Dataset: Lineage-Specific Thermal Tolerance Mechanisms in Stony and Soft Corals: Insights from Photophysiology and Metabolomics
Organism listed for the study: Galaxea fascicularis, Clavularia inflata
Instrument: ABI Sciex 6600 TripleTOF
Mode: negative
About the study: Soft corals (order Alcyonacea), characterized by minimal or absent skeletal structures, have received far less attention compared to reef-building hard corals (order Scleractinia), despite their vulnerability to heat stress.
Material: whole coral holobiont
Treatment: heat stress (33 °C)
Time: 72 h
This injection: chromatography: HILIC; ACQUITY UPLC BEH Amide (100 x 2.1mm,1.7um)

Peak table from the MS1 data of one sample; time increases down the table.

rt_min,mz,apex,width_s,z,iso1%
3.95,423.288,6.6e5,5,-,-
3.96,510.321,1.6e6,6,1,26
3.97,82.030,3.7e6,6,-,-
3.97,124.052,2.5e6,7,-,-
3.97,280.050,2.2e6,5,1,11
3.97,100.999,4.8e5,52,-,-
3.98,91.030,9.4e6,8,-,-
3.98,116.025,4.8e6,11,-,-
3.98,89.015,2.7e6,5,-,-
3.99,79.030,5.9e6,8,-,-
3.99,118.041,1.8e6,17,-,-
3.99,216.036,1.1e6,32,-,-
3.99,452.212,1.0e6,7,-,-
4.00,256.086,8.1e6,4,1,9
4.00,136.991,5.3e6,4,1,8
4.00,239.071,2.2e6,4,-,-
4.00,279.003,1.9e6,4,-,-
4.00,80.965,1.7e6,5,-,-
4.00,152.039,1.2e6,4,-,-
4.00,294.981,1.1e6,5,-,-
4.00,436.992,8.2e5,5,-,-
4.00,259.061,5.7e5,3,-,-
4.00,79.957,5.3e5,7,-,-
4.01,232.042,1.4e6,5,-,-
4.01,122.976,1.2e6,25,-,-
4.01,216.998,9.4e5,5,-,-
4.01,197.013,7.9e5,4,-,-
4.01,234.038,5.4e5,3,-,-
4.01,421.015,5.4e5,5,-,-
4.02,85.001,6.8e5,17,-,-
4.03,156.067,8.8e5,7,-,-
4.05,124.052,2.8e6,26,-,-
4.05,92.928,6.2e5,11,-,-
4.05,186.079,5.0e5,146,-,-
4.07,103.015,2.5e6,10,-,-
4.08,80.917,1.7e6,3,-,-
4.08,78.919,1.5e6,10,-,-
4.08,243.062,7.8e5,6,-,-
4.08,245.013,7.0e5,4,-,-
4.09,116.929,3.2e6,34,-,-
4.09,151.051,6.5e5,15,-,-
4.10,112.015,3.4e6,3,-,-
4.10,242.079,5.1e5,10,-,-
4.11,130.889,1.5e6,5,-,-
4.13,90.010,3.7e6,15,-,-
4.14,112.015,3.4e6,5,-,-
4.14,183.016,1.5e6,5,-,-
4.16,82.030,3.5e6,12,-,-
4.17,166.037,6.9e5,4,-,-
4.17,334.971,5.9e5,13,-,-
4.18,89.015,2.7e6,6,-,-
4.18,303.233,1.2e6,3,-,-
4.19,116.025,4.7e6,16,-,-
4.23,103.015,2.3e6,8,-,-
4.24,238.039,7.1e5,3,-,-
4.27,112.015,3.3e6,7,-,-
4.27,379.004,7.5e5,28,1,36
4.27,174.002,4.6e5,48,-,-
4.28,166.995,1.5e6,82,-,-
4.28,167.013,1.3e6,4,-,-
4.29,177.041,9.4e6,3,1,6
4.29,155.020,6.7e5,4,-,-
4.29,341.022,6.5e5,5,-,-
4.29,259.031,5.9e5,3,-,-
4.30,79.030,5.8e6,17,-,-
4.30,85.029,3.2e6,3,-,-
4.30,227.006,3.1e6,3,-,-
4.30,71.014,2.3e6,3,-,-
4.30,256.059,2.2e6,4,-,-
4.30,147.030,1.7e6,3,-,-
4.30,122.976,1.3e6,26,-,-
4.30,259.013,1.3e6,3,-,-
4.30,140.010,9.5e5,4,-,-
4.30,258.056,8.8e5,3,-,-
4.30,356.999,8.5e5,4,-,-
4.30,199.010,7.9e5,4,-,-
4.30,182.032,7.2e5,3,-,-
4.30,246.955,6.4e5,2,-,-
4.30,291.977,5.8e5,3,-,-
4.30,371.032,4.6e5,7,-,-
4.31,91.030,9.5e6,14,-,-
4.31,116.929,4.9e6,12,-,-
4.31,90.010,3.2e6,6,-,-
4.31,89.015,2.7e6,7,-,-
4.32,98.025,6.0e6,17,1,5
4.33,168.015,1.3e6,96,-,-
4.34,328.045,9.0e5,4,-,-
4.35,82.041,5.6e6,89,-,-
4.38,166.037,9.0e5,5,-,-
4.38,88.015,8.5e5,183,-,-
4.39,116.025,4.6e6,7,-,-
4.39,112.015,3.8e6,9,-,-
4.39,90.010,3.1e6,5,-,-
4.40,82.030,3.6e6,16,1,7
4.40,122.036,2.3e6,19,-,-
4.40,164.072,9.6e5,12,-,-
4.41,231.028,4.9e5,5,-,-
4.42,116.929,5.6e6,7,-,-
4.42,303.233,9.7e5,5,-,-
4.43,152.996,2.6e6,5,-,-
4.43,201.030,1.2e6,6,-,-
4.44,194.906,1.8e6,6,-,-
4.44,317.004,7.7e5,39,-,-
4.45,117.929,8.0e5,15,-,-
4.46,110.036,5.3e6,3,-,-
4.46,124.052,2.4e6,4,-,-
4.46,301.027,1.1e6,48,1,34
4.47,310.027,5.0e5,30,-,-
4.47,157.908,4.6e5,4,-,-
4.49,122.036,2.3e6,17,-,-
4.49,128.892,1.2e6,5,-,-
4.49,130.889,1.1e6,5,-,-
4.49,218.104,7.9e5,5,-,-
4.50,116.025,4.8e6,13,-,-
4.50,112.015,3.9e6,4,-,-
4.50,168.034,3.1e6,9,-,-
4.50,517.005,1.5e6,22,-,-
4.51,89.024,1.0e6,23,-,-
4.51,667.000,5.5e5,29,-,-
4.52,91.030,8.8e6,3,-,-
4.52,110.036,5.5e6,4,-,-
4.52,175.025,4.0e6,5,1,9
4.52,103.015,2.3e6,11,-,-
4.52,130.087,1.9e6,18,-,-
4.52,207.051,1.7e6,5,-,-
4.52,169.062,1.5e6,4,-,-
4.52,223.028,9.9e5,3,-,-
4.52,174.041,8.1e5,5,-,-
4.52,164.836,7.3e5,5,-,-
4.52,217.030,6.9e5,5,-,-
4.52,541.006,5.8e5,7,1,54
4.52,202.109,5.8e5,3,-,-
4.52,425.040,5.5e5,15,1,35
4.52,682.977,4.9e5,22,1,65
4.53,139.026,4.3e6,3,-,-
4.53,120.032,5.9e5,110,-,-
4.53,465.020,4.7e5,5,-,-
4.54,219.008,1.1e6,26,-,-
4.54,502.029,9.5e5,24,-,-
4.54,92.029,4.7e5,8,-,-
4.55,341.999,1.7e6,53,1,23
4.55,441.018,1.0e6,38,1,28
4.55,503.025,9.3e5,16,1,19
4.55,486.051,5.3e5,20,-,-
4.56,139.026,8.6e6,4,1,4
4.56,181.048,6.8e6,4,-,-
4.56,138.042,3.7e6,4,-,-
4.56,260.024,2.7e6,5,-,-
4.56,164.022,1.0e6,3,-,-
4.56,282.006,9.5e5,6,-,-
4.56,485.049,8.5e5,20,-,-
4.57,79.030,4.7e6,12,-,-
4.57,96.020,1.9e6,9,-,-
4.57,361.011,1.7e6,24,-,-
4.57,157.036,1.0e6,30,-,-
4.57,188.005,9.4e5,26,-,-
4.57,216.989,6.3e5,26,-,-
4.57,144.067,5.0e5,7,-,-
4.57,165.005,4.9e5,3,-,-
4.58,343.037,8.0e6,26,1,33
4.58,501.027,2.4e6,24,-,-
4.58,290.034,1.0e6,5,-,-
4.58,379.004,8.5e5,20,-,-
4.58,203.983,6.8e5,48,-,-
4.58,111.031,5.4e5,25,-,-
4.58,336.994,5.4e5,16,-,-
4.58,312.016,4.8e5,4,-,-
4.60,374.992,4.8e6,28,1,12
4.60,185.010,3.2e6,88,1,19
4.60,103.015,2.6e6,8,-,-
4.60,344.999,6.1e5,21,-,-
4.60,328.019,5.9e5,25,-,-
4.60,257.819,5.1e5,20,-,-
4.61,91.030,8.4e6,6,-,-
4.61,124.052,2.7e6,16,-,-
4.61,360.017,2.6e6,24,-,-
4.62,75.009,7.7e6,3,-,-
4.62,175.061,3.9e6,4,-,-
4.62,112.015,3.7e6,3,-,-
4.62,220.996,1.8e6,32,-,-
4.62,326.022,1.7e6,27,-,-
4.62,204.026,8.4e5,28,-,-
4.62,222.135,7.9e5,6,-,-
4.62,487.047,4.7e5,21,-,-
4.62,456.996,4.6e5,27,-,-
4.63,110.036,6.3e6,6,-,-
4.63,186.008,3.6e6,74,-,-
4.63,174.993,2.9e6,32,-,-
4.63,256.059,1.5e6,5,-,-
4.63,159.015,7.7e5,27,-,-
4.63,327.023,6.9e5,28,-,-
4.64,283.130,1.1e6,4,-,-
4.65,178.044,1.2e6,8,-,-
4.65,815.429,5.5e5,3,-,-
4.65,244.998,5.3e5,9,-,-
4.66,141.017,6.6e6,100,1,4
4.66,283.029,1.4e6,52,1,20
4.66,299.006,9.2e5,34,-,-
4.66,218.103,8.6e5,4,-,-
4.66,189.980,7.2e5,24,-,-
4.67,356.999,6.5e5,17,-,-
4.67,218.999,5.7e5,25,-,-
4.68,90.010,3.3e6,9,-,-
4.68,199.010,5.1e5,18,-,-
4.69,165.989,6.7e5,17,-,-
4.69,341.022,6.6e5,15,-,-
4.69,225.089,5.8e5,3,-,-
4.69,153.031,4.8e5,13,-,-
4.71,110.036,5.2e6,15,-,-
4.71,276.966,5.6e5,9,-,-
4.72,91.030,8.5e6,7,-,-
4.72,315.039,3.0e6,5,1,11
4.73,199.805,6.3e6,4,-,-
4.73,80.917,2.8e6,3,-,-
4.73,160.842,2.8e6,3,-,-
4.73,78.919,2.5e6,3,-,-
4.73,162.839,2.3e6,3,-,-
4.73,303.233,1.6e6,5,-,-
4.73,201.802,1.4e6,3,-,-
4.73,134.895,1.3e6,3,-,-
4.73,193.816,7.1e5,3,-,-
4.73,155.002,5.8e5,4,-,-
4.74,82.030,3.4e6,7,-,-
4.74,140.010,7.2e5,9,-,-
4.74,199.074,4.6e5,50,-,-
4.75,106.041,9.0e6,7,-,-
4.75,122.036,2.3e6,58,-,-
4.75,227.006,2.1e6,7,-,-
4.76,93.046,4.9e5,7,-,-
4.77,112.015,3.4e6,7,-,-
4.78,172.958,5.8e5,6,-,-
4.79,194.906,2.0e6,7,-,-
4.80,185.022,3.1e6,3,-,-
4.82,91.030,8.6e6,5,-,-
4.83,116.025,4.2e6,5,-,-
4.83,89.014,2.4e6,6,-,-
4.83,79.957,1.2e6,4,-,-
4.83,210.026,5.4e5,4,-,-
4.83,152.996,4.7e5,4,-,-
4.84,162.041,7.3e6,3,-,-
4.84,79.030,5.2e6,11,-,-
4.84,71.014,3.9e6,3,-,-
4.84,114.020,1.9e6,181,-,-
4.84,132.030,1.4e6,3,-,-
4.84,458.083,7.8e5,3,-,-
4.84,126.003,6.5e5,3,-,-
4.84,155.046,5.9e5,4,-,-
4.85,75.009,9.6e6,6,1,2
4.85,144.067,9.0e6,5,1,9
4.85,98.025,3.6e6,31,-,-
4.85,173.057,1.1e6,7,-,-
4.85,640.242,7.5e5,3,-,-
4.85,442.106,7.1e5,3,-,-
4.86,106.041,8.3e6,52,-,-
4.86,161.046,6.3e6,15,1,7
4.86,87.020,4.3e6,18,-,-
4.86,158.046,3.7e6,12,1,7
4.86,206.049,2.5e6,3,-,-
4.86,312.094,1.1e6,7,-,-
4.86,557.152,6.7e5,3,-,-
4.86,225.026,5.0e5,7,-,-
4.86,317.049,4.7e5,3,-,-
4.87,116.025,4.8e6,11,-,-
4.87,130.041,2.2e6,90,1,8
4.87,229.003,1.7e6,9,-,-
4.87,142.051,9.6e5,15,-,-
4.87,228.073,9.5e5,8,-,-
4.87,324.094,5.5e5,7,-,-
4.87,283.079,5.4e5,8,-,-
4.88,175.025,3.3e6,14,-,-
4.88,213.026,3.3e6,9,1,13
4.88,399.162,2.3e6,6,1,32
4.88,207.051,1.8e6,13,-,-
4.88,164.047,7.1e5,116,-,-
4.89,158.082,8.1e6,4,1,9
4.89,193.035,7.9e6,9,1,6
4.89,204.088,4.0e6,4,1,10
4.89,306.120,3.2e6,4,1,17
4.89,90.010,3.1e6,79,-,-
4.89,169.062,2.0e6,11,1,10
4.89,657.321,1.6e6,5,1,43
4.89,377.193,1.5e6,3,-,-
4.89,194.059,1.3e6,5,-,-
4.89,219.101,1.1e6,3,-,-
4.89,72.993,1.0e6,53,-,-
4.89,230.103,1.0e6,3,-,-
4.89,165.041,9.8e5,14,-,-
4.89,114.092,6.7e5,3,-,-
4.89,192.034,5.8e5,5,-,-
4.89,196.056,5.2e5,5,-,-
4.89,186.042,5.1e5,90,-,-
4.89,172.052,4.6e5,24,-,-
4.89,317.172,4.6e5,3,-,-
4.90,300.094,8.4e6,8,1,22
4.90,71.014,7.7e6,5,1,5
4.90,147.030,7.0e6,7,1,4
4.90,117.019,2.1e6,5,-,-
4.90,85.006,1.3e6,3,-,-
4.90,73.029,1.3e6,9,-,-
4.90,205.083,1.2e6,4,-,-
4.90,411.162,8.2e5,5,1,38
4.90,126.020,6.1e5,59,-,-
4.90,185.031,5.1e5,9,-,-
4.91,99.009,1.4e6,19,-,-
4.91,220.083,9.5e5,7,-,-
4.91,498.231,7.1e5,5,-,-
4.91,328.072,5.7e5,6,-,-
4.91,137.011,5.5e5,11,-,-
4.91,163.062,5.0e5,24,-,-
4.93,103.015,2.2e6,36,-,-
4.93,316.072,1.6e6,7,-,-
4.94,195.044,6.3e5,3,-,-
4.94,327.094,5.6e5,6,-,-
4.94,481.166,5.4e5,4,-,-
4.95,91.030,8.6e6,7,-,-
4.95,110.036,5.1e6,26,-,-
4.95,112.015,3.7e6,50,-,-
4.95,233.114,1.8e6,3,-,-
4.95,458.083,7.9e5,4,-,-
4.95,541.175,6.5e5,8,1,47
4.96,146.046,6.6e6,12,1,6
4.96,156.030,4.1e6,11,-,-
4.96,211.098,4.0e6,4,-,-
4.96,144.030,3.5e6,11,1,6
4.96,167.108,3.1e6,4,1,13
4.96,116.035,1.6e6,12,-,-
4.96,442.106,1.1e6,5,1,44
4.96,382.097,8.1e5,3,1,27
4.97,197.808,3.3e6,6,-,-
4.97,195.811,2.5e6,6,-,-
4.97,199.805,1.5e6,6,-,-
4.97,117.021,1.0e6,6,-,-
4.97,299.006,8.6e5,23,-,-
4.97,215.129,5.9e5,4,-,-
4.98,367.105,6.6e6,8,1,15
4.98,366.109,1.9e6,7,-,-
4.98,365.090,5.4e5,7,-,-
4.99,303.156,6.8e5,3,-,-
5.00,176.057,8.5e6,4,1,6
5.00,286.078,3.0e6,6,1,24
5.00,444.068,1.1e6,6,-,-
5.00,269.063,7.6e5,5,-,-
5.00,324.130,5.8e5,5,-,-
5.00,371.131,5.2e5,5,-,-
5.00,460.045,5.0e5,6,-,-
5.01,101.024,4.7e6,4,-,-
5.01,667.140,4.6e6,3,1,25
5.01,302.056,1.5e6,6,-,-
5.01,74.025,1.5e6,15,-,-
5.01,243.992,1.1e6,9,-,-
5.01,185.058,7.1e5,17,-,-
5.01,198.026,5.4e5,12,-,-
5.03,294.120,7.9e6,3,1,12
5.03,330.096,5.9e6,3,-,-
5.03,215.033,4.7e6,3,-,-
5.03,289.070,2.8e6,3,-,-
5.03,332.093,1.9e6,3,-,-
5.03,217.030,1.7e6,3,-,-
5.03,357.115,1.3e6,3,-,-
5.03,116.072,1.2e6,11,-,-
5.03,134.895,8.4e5,3,-,-
5.03,482.169,7.9e5,4,-,-
5.03,231.028,7.1e5,4,-,-
5.03,188.021,5.1e5,60,-,-
5.03,375.070,4.7e5,3,-,-
5.03,96.960,4.6e5,3,-,-
5.04,253.093,8.2e6,4,1,9
5.04,89.015,2.5e6,5,-,-
5.04,441.142,2.4e6,4,-,-
5.04,313.114,9.3e5,4,-,-
5.04,291.066,8.9e5,3,-,-
5.04,179.056,8.3e5,10,-,-
5.04,440.146,5.8e5,5,-,-
5.05,145.014,2.4e6,6,-,-
5.05,113.024,1.0e6,15,-,-
5.06,227.140,6.9e5,4,-,-
5.07,301.177,1.6e6,4,1,18
5.08,91.030,7.8e6,5,-,-
5.09,162.041,2.1e6,4,-,-
5.09,133.992,9.4e5,3,-,-
5.09,177.982,6.8e5,3,-,-
5.10,419.156,8.2e5,4,-,-
5.11,479.108,4.9e5,3,-,-
5.12,167.021,6.2e5,11,-,-
5.15,134.895,1.1e6,3,-,-
5.15,217.048,6.9e5,3,-,-
5.16,181.072,3.9e6,7,1,6
5.16,114.056,1.0e6,8,-,-
5.16,99.009,9.4e5,7,-,-
5.16,369.121,7.4e5,4,-,-
5.16,304.034,6.4e5,3,-,-
5.16,270.085,4.6e5,9,-,-
5.17,79.030,5.3e6,24,-,-
5.17,127.051,3.0e6,4,-,-
5.17,89.015,3.0e6,55,-,-
5.17,314.121,2.2e6,4,1,23
5.17,254.112,1.9e6,5,-,-
5.17,330.099,1.7e6,4,1,14
5.17,367.208,1.1e6,3,-,-
5.17,209.042,7.6e5,4,-,-
